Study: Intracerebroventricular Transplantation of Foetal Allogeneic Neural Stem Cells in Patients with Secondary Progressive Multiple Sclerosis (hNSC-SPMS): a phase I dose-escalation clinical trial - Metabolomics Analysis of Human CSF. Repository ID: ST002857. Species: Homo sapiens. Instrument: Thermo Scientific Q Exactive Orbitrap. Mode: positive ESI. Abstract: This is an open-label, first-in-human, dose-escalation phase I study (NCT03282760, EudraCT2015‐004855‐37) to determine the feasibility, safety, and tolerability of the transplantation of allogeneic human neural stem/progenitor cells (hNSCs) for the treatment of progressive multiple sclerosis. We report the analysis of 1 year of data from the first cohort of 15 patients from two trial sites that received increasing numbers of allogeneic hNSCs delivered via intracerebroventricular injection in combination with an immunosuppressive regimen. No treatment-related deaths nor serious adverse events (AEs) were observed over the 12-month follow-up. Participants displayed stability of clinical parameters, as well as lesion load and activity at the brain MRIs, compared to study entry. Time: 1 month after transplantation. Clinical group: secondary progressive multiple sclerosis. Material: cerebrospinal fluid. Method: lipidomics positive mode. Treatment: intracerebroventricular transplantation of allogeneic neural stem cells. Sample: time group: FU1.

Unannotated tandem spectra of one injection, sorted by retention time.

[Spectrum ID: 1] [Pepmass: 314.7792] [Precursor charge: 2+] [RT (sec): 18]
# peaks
62.9825 | 2 / 80.9486 | 100 / 82.9456 | 26 / 114.2602 | 1 / 131.1797 | 1 /
135.0030 | 1 / 138.9064 | 8 / 140.9035 | 3 / 150.9769 | 2 / 196.8652 | 3 /
198.8624 | 4 / 207.3908 | 1 / 256.8202 | 1
END

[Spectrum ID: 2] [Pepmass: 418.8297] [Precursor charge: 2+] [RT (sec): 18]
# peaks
62.9825 | 1 / 68.5098 | 1 / 80.9486 | 100 / 91.5046 | 1 / 104.9927 | 32 /
128.9538 | 4 / 135.0034 | 2 / 138.9064 | 6 / 162.9501 | 5 / 165.5705 | 1 /
167.8558 | 1 / 186.9953 | 5 / 196.8652 | 7 / 210.1512 | 1 / 220.9094 | 25 /
244.9539 | 11
END

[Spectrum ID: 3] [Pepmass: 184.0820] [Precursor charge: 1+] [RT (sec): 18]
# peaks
82.9457 | 9 / 119.0190 | 31 / 125.0211 | 100 / 137.0296 | 21 / 142.0350 | 14 /
148.9284 | 3 / 160.0452 | 4
END

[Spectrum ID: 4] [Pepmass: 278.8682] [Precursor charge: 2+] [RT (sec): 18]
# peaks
62.9825 | 2 / 80.9485 | 100 / 104.9927 | 12 / 114.8932 | 2 / 138.9064 | 4 /
196.8646 | 1 / 220.9093 | 2
END

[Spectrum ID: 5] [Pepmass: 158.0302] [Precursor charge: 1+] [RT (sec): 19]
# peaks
140.1071 | 35 / 150.8449 | 29 / 151.0088 | 30 / 158.0298 | 100
END

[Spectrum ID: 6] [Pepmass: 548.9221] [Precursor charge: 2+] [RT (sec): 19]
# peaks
59.0466 | 2 / 73.1931 | 2 / 73.5453 | 2 / 80.9486 | 86 / 82.9457 | 4 /
87.3751 | 2 / 91.8801 | 2 / 92.1552 | 2 / 104.9927 | 100 / 111.9973 | 2 /
128.9537 | 51 / 130.8395 | 2 / 135.0026 | 3 / 155.1045 | 2 / 162.9511 | 13 /
186.9953 | 68 / 191.0405 | 5 / 196.8650 | 3 / 198.8616 | 4 / 220.9097 | 5 /
244.9539 | 100 / 256.8193 | 6 / 258.8161 | 3 / 268.9151 | 4 / 268.9982 | 29 /
292.9607 | 3 / 445.1607 | 2 / 508.1867 | 2
END

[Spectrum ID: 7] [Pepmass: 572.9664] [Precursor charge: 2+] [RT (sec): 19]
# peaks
50.3114 | 1 / 54.6167 | 1 / 62.9826 | 2 / 75.3049 | 2 / 79.9844 | 1 /
79.9960 | 2 / 80.9486 | 46 / 82.9459 | 3 / 92.1617 | 2 / 104.9927 | 99 /
122.5835 | 2 / 128.9536 | 47 / 137.3461 | 2 / 162.9509 | 6 / 163.9635 | 2 /
169.2010 | 2 / 186.9954 | 100 / 220.9094 | 3 / 244.9538 | 61 / 268.9146 | 4 /
268.9983 | 52 / 292.9599 | 7 / 303.3543 | 2 / 324.2978 | 2
END

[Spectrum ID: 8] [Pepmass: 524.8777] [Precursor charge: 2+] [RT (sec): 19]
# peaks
63.4253 | 2 / 65.6100 | 2 / 67.2707 | 3 / 70.5617 | 2 / 80.9485 | 100 /
91.6030 | 3 / 92.1559 | 3 / 104.9927 | 87 / 128.9537 | 47 / 144.9284 | 3 /
162.9507 | 14 / 184.8112 | 3 / 186.9953 | 37 / 190.2723 | 3 / 220.9094 | 16 /
244.9540 | 82 / 268.9152 | 5 / 268.9987 | 9 / 290.4803 | 3 / 292.4581 | 2 /
325.9352 | 3 / 333.3236 | 2 / 335.8867 | 3 / 369.3996 | 3 / 400.4803 | 3 /
436.8722 | 3 / 445.3088 | 3
END

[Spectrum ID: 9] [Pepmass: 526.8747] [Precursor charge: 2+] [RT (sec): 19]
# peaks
62.9825 | 4 / 78.1802 | 3 / 80.9485 | 80 / 82.9456 | 39 / 83.5252 | 3 /
104.9927 | 100 / 128.9536 | 68 / 150.9763 | 3 / 158.7429 | 3 / 162.9509 | 9 /
164.9478 | 4 / 186.9955 | 52 / 204.2590 | 3 / 220.9092 | 8 / 222.9064 | 12 /
244.9538 | 63 / 246.9508 | 30 / 268.9984 | 10
END

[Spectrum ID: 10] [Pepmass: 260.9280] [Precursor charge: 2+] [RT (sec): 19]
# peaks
62.9826 | 24 / 80.9485 | 6 / 82.9456 | 10 / 96.9223 | 100 / 120.9664 | 6 /
202.9436 | 1
END

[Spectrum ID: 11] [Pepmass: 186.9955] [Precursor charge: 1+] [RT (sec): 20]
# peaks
104.9927 | 100
END

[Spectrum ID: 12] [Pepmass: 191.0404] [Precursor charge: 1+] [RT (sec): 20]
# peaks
62.9826 | 3 / 167.0553 | 1 / 173.0297 | 14 / 191.0402 | 100
END

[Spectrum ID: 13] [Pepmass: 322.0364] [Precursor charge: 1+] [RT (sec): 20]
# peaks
78.9484 | 1 / 80.9484 | 3 / 82.9455 | 2 / 104.9928 | 3 / 158.0301 | 100 /
206.0988 | 2 / 240.0331 | 5 / 265.0371 | 1 / 276.0933 | 1 / 299.0623 | 3 /
312.7077 | 2 / 313.0515 | 1
END

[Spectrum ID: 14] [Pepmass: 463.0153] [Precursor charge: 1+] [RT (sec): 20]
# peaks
51.0329 | 3 / 52.0010 | 3 / 52.0383 | 3 / 62.9826 | 11 / 91.0579 | 11 /
98.9195 | 8 / 104.9927 | 7 / 128.9534 | 18 / 135.0030 | 100 / 151.8430 | 3 /
186.9957 | 6 / 223.0639 | 4 / 225.0426 | 9 / 299.0093 | 4 / 299.0613 | 11 /
359.0281 | 5
END

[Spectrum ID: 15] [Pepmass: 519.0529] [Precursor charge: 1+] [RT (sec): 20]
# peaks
62.9829 | 5 / 80.9484 | 5 / 81.0768 | 5 / 96.9223 | 10 / 98.9195 | 6 /
128.9538 | 21 / 140.0999 | 5 / 191.0403 | 100 / 191.0765 | 22 / 213.0228 | 9 /
231.0333 | 16 / 253.0141 | 6 / 295.0266 | 22 / 346.0554 | 5 / 462.7600 | 5
END

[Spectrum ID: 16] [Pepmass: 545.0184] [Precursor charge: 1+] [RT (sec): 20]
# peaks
62.9628 | 4 / 62.9825 | 5 / 65.0432 | 4 / 80.9485 | 5 / 81.0664 | 4 /
96.9227 | 4 / 98.9195 | 8 / 104.9928 | 23 / 128.9536 | 31 / 135.0029 | 100 /
161.9590 | 5 / 185.7923 | 5 / 186.9956 | 12 / 217.0060 | 8 / 244.2288 | 5 /
292.9616 | 6 / 299.0086 | 15 / 334.8569 | 6 / 350.4081 | 5 / 380.7924 | 5
END

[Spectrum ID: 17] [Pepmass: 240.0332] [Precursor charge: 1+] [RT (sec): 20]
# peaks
80.9485 | 5 / 82.9454 | 3 / 84.0306 | 1 / 97.0161 | 1 / 98.9195 | 1 /
158.0301 | 100
END

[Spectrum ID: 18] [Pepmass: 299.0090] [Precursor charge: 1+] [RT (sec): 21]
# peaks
62.9826 | 2 / 104.9928 | 4 / 135.0029 | 100
END

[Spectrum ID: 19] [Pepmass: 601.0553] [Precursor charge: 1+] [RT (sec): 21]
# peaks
59.9831 | 10 / 96.9222 | 29 / 104.9930 | 18 / 114.8959 | 13 / 125.8621 | 12 /
128.9537 | 64 / 132.9304 | 11 / 144.9275 | 22 / 191.0402 | 100 / 191.0768 | 36 /
194.1134 | 13 / 213.0221 | 12 / 231.0329 | 21 / 295.0261 | 61 / 431.1386 | 16 /
446.6965 | 12
END

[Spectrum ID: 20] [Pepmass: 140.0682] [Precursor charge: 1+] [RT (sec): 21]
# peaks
70.0661 | 2 / 74.0972 | 41 / 114.0895 | 9 / 134.9968 | 2 / 137.8757 | 2 /
140.0683 | 100
END

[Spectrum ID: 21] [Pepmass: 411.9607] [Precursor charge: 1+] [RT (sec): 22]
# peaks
61.9711 | 9 / 82.9455 | 41 / 104.9927 | 100 / 105.9962 | 19 / 122.1624 | 12 /
128.9539 | 22 / 186.9950 | 23 / 187.9987 | 22 / 307.0934 | 14
END

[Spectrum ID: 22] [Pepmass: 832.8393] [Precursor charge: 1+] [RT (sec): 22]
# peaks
128.9539 | 100 / 139.8374 | 37 / 186.9942 | 37 / 244.9541 | 57 / 268.9486 | 35 /
269.0012 | 42
END

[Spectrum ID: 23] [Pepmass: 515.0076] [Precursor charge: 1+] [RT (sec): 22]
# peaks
104.9927 | 88 / 128.9537 | 27 / 186.9954 | 100 / 268.9984 | 42 / 292.9602 | 2
END

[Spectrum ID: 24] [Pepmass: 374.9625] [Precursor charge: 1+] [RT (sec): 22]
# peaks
80.9485 | 1 / 128.9537 | 100
END

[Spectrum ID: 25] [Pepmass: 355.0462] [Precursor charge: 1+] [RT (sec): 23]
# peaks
62.9826 | 10 / 73.0475 | 5 / 91.0581 | 13 / 118.9712 | 3 / 128.9538 | 13 /
178.8978 | 5 / 191.0403 | 100 / 191.0766 | 36 / 213.0221 | 3 / 231.0331 | 9 /
243.9315 | 3 / 285.0105 | 8
END

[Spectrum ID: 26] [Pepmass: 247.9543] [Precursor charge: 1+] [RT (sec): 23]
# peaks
82.9456 | 100 / 104.9928 | 69 / 105.9962 | 35 / 225.0434 | 13 / 244.7486 | 6
END

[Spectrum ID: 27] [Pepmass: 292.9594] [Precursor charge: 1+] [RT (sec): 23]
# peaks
128.9536 | 100
END

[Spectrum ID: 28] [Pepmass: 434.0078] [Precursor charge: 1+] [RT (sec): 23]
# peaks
53.9725 | 1 / 104.9927 | 100 / 105.9961 | 23 / 124.0068 | 2 / 128.9537 | 14 /
129.9564 | 2 / 185.1751 | 2 / 186.9953 | 45 / 187.9987 | 31 / 268.9985 | 3 /
270.0016 | 5 / 361.1105 | 2 / 413.0686 | 2
END

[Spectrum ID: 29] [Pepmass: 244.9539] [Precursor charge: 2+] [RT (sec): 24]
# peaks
80.9485 | 100 / 104.9927 | 60 / 128.9536 | 1 / 162.9512 | 1 / 186.9948 | 3
END

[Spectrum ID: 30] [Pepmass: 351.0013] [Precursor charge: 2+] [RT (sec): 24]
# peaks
92.1614 | 1 / 104.9927 | 100 / 128.9536 | 30 / 186.9953 | 44 / 268.9983 | 2
END

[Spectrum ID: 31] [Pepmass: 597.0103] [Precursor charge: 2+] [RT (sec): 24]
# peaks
90.9420 | 1 / 104.9927 | 71 / 128.9536 | 40 / 130.9470 | 1 / 137.3051 | 1 /
150.0402 | 1 / 186.9953 | 100 / 195.1862 | 1 / 247.3693 | 1 / 268.9982 | 64 /
292.9596 | 7 / 311.2003 | 1 / 316.9225 | 2 / 325.4579 | 1 / 588.4138 | 1
END

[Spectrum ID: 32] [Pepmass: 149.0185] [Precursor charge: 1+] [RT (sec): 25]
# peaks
54.0072 | 5 / 62.9826 | 100 / 82.0650 | 6
END

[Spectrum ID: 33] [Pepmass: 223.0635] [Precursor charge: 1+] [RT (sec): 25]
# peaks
73.0478 | 2 / 80.9486 | 41 / 82.9456 | 31 / 91.0579 | 8 / 104.9927 | 12 /
164.9198 | 2 / 207.0316 | 14 / 209.0115 | 3 / 223.0636 | 100
END

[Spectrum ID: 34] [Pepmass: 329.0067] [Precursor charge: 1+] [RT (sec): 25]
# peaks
59.9747 | 1 / 62.9827 | 1 / 78.9564 | 6 / 82.9456 | 4 / 104.9927 | 100 /
115.8844 | 2 / 128.9538 | 20 / 186.9955 | 4 / 227.0219 | 2 / 247.0038 | 15
END

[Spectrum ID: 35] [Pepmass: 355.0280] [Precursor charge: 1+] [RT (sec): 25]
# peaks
91.0580 | 49 / 128.9534 | 21 / 191.0403 | 100 / 191.0766 | 75 / 217.8452 | 9 /
285.0095 | 21
END

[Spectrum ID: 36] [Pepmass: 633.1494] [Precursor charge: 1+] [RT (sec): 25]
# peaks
55.9889 | 24 / 75.9273 | 30 / 104.9929 | 34 / 128.9536 | 76 / 148.1629 | 29 /
239.0196 | 37 / 547.3416 | 40 / 633.1461 | 100
END

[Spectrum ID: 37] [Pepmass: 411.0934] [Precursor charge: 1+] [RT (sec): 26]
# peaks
60.0837 | 4 / 75.9624 | 4 / 82.9456 | 22 / 104.9927 | 100 / 128.9534 | 36 /
139.9379 | 5 / 186.9953 | 20 / 246.9502 | 7 / 247.0035 | 36 / 302.1970 | 4 /
411.0959 | 11
END

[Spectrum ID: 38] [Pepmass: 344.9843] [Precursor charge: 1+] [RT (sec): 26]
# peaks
62.9827 | 13 / 104.9927 | 100 / 128.9543 | 7 / 144.9274 | 8 / 213.2012 | 5 /
262.9808 | 27
END

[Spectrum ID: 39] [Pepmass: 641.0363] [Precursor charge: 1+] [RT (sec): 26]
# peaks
62.9826 | 81 / 104.9927 | 60 / 105.0543 | 27 / 128.9537 | 30 / 144.9848 | 58 /
186.9953 | 44 / 226.9883 | 100 / 268.9986 | 64 / 326.3365 | 27
END

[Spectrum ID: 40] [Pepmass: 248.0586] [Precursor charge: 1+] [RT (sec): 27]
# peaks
62.9937 | 9 / 82.9456 | 24 / 85.8775 | 9 / 104.9928 | 100 / 105.9962 | 32 /
225.0427 | 57
END

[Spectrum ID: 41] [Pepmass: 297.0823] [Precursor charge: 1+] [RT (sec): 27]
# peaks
52.9580 | 16 / 106.1232 | 18 / 110.0324 | 16 / 157.0459 | 16 / 219.2729 | 18 /
281.0510 | 21 / 283.0308 | 100
END

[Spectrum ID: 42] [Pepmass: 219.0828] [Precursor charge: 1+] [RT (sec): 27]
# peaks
78.9562 | 10 / 119.9865 | 9 / 134.9965 | 17 / 136.9406 | 10 / 159.0504 | 38 /
176.9826 | 9 / 177.0612 | 31 / 189.8642 | 8 / 219.0832 | 100
END

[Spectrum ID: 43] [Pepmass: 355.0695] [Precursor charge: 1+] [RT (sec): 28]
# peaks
53.9128 | 16 / 73.0476 | 30 / 74.9639 | 17 / 91.0579 | 100 / 128.9538 | 27 /
191.0407 | 53 / 191.0768 | 74 / 192.0487 | 22 / 285.0098 | 66 / 355.0663 | 32
END

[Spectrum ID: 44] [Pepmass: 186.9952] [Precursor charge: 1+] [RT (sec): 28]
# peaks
104.9927 | 100
END

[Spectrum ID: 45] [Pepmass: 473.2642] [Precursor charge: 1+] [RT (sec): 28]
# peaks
59.0613 | 100
END

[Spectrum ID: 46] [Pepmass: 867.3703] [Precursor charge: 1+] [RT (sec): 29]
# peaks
128.9543 | 4 / 206.8976 | 3 / 235.1385 | 3 / 325.1336 | 4 / 453.1671 | 100 /
527.6318 | 4 / 726.2768 | 4 / 787.0126 | 5
END

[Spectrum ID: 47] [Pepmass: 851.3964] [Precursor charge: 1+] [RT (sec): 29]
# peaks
65.9862 | 2 / 130.9348 | 3 / 161.0457 | 3 / 259.2729 | 3 / 279.0836 | 3 /
399.9795 | 3 / 437.1314 | 5 / 437.1932 | 100 / 515.7659 | 4 / 683.9996 | 3
END

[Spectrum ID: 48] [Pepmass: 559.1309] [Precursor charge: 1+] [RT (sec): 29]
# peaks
62.9826 | 46 / 90.9619 | 16 / 104.9927 | 27 / 134.9563 | 14 / 226.9880 | 78 /
268.9981 | 19 / 543.6301 | 17 / 548.7390 | 17 / 559.1331 | 100
END

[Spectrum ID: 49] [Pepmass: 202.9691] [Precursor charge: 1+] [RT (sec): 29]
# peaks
62.9826 | 42 / 65.8869 | 6 / 101.0090 | 7 / 119.0191 | 100 / 120.9663 | 22 /
137.0296 | 84 / 161.0662 | 19 / 179.0765 | 19
END

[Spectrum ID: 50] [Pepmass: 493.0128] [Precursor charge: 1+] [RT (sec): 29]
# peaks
73.0170 | 6 / 82.9454 | 10 / 104.9928 | 100 / 128.9539 | 16 / 144.1664 | 6 /
186.9956 | 24 / 190.9083 | 7 / 246.9504 | 7 / 247.0047 | 47 / 390.2896 | 8
END

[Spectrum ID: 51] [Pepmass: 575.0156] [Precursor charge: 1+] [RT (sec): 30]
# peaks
66.0359 | 14 / 104.9927 | 100 / 128.9541 | 20 / 186.9957 | 42 / 247.0038 | 75 /
329.0071 | 36 / 374.1862 | 16 / 458.9588 | 16
END
